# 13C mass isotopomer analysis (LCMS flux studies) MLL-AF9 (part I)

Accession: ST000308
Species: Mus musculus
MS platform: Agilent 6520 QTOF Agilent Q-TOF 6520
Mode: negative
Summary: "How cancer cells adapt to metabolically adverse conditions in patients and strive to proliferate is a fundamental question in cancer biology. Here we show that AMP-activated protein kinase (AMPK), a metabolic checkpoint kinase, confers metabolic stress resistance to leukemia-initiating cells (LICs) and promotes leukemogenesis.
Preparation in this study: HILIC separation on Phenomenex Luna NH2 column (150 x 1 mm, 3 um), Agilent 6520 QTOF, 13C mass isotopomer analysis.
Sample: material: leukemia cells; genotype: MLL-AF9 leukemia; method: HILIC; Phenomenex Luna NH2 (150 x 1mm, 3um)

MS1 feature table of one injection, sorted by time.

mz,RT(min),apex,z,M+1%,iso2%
198.916,16.42,1.6e3,-,-,-
170.895,16.45,1.1e3,-,-,-
249.030,16.47,3.0e3,-,-,-
825.909,16.47,2.1e3,3,175,-
832.234,16.47,1.9e3,-,-,-
996.284,16.47,1.6e3,-,-,-
137.890,16.47,1.4e3,-,-,-
176.892,16.47,1.4e3,-,-,-
358.134,16.47,1.2e3,-,-,-
825.740,16.47,1.1e3,-,-,-
135.893,16.48,4.2e3,-,-,-
826.074,16.48,3.5e3,3,104,-
991.088,16.48,2.6e3,-,-,-
132.898,16.48,2.0e3,-,-,-
207.066,16.48,1.8e3,-,-,-
283.264,16.48,1.7e3,-,-,-
234.004,16.48,1.4e3,-,-,-
195.809,16.50,1.6e3,-,-,-
999.277,16.50,1.6e3,-,-,-
832.068,16.50,1.6e3,3,100,-
999.079,16.50,1.4e3,-,-,-
832.565,16.50,1.4e3,-,-,-
995.684,16.50,1.4e3,-,-,-
214.909,16.50,1.1e3,-,-,-
115.075,16.52,1.8e3,-,-,-
998.877,16.52,1.2e3,1,60,-
286.911,16.53,2.3e3,-,-,-
995.881,16.53,1.6e3,-,-,-
205.033,16.53,1.1e3,-,-,-
374.151,16.55,1.3e3,-,-,-
957.969,16.57,1.9e3,-,-,-
233.923,16.57,1.4e3,-,-,-
154.945,16.58,4.4e3,-,-,-
275.088,16.58,4.1e3,-,-,-
360.139,16.58,2.1e3,-,-,-
338.890,16.58,1.3e3,-,-,-
210.934,16.60,2.2e3,-,-,-
248.051,16.62,1.4e3,-,-,-
317.101,16.65,2.6e3,-,-,-
195.811,16.67,1.4e3,-,-,-
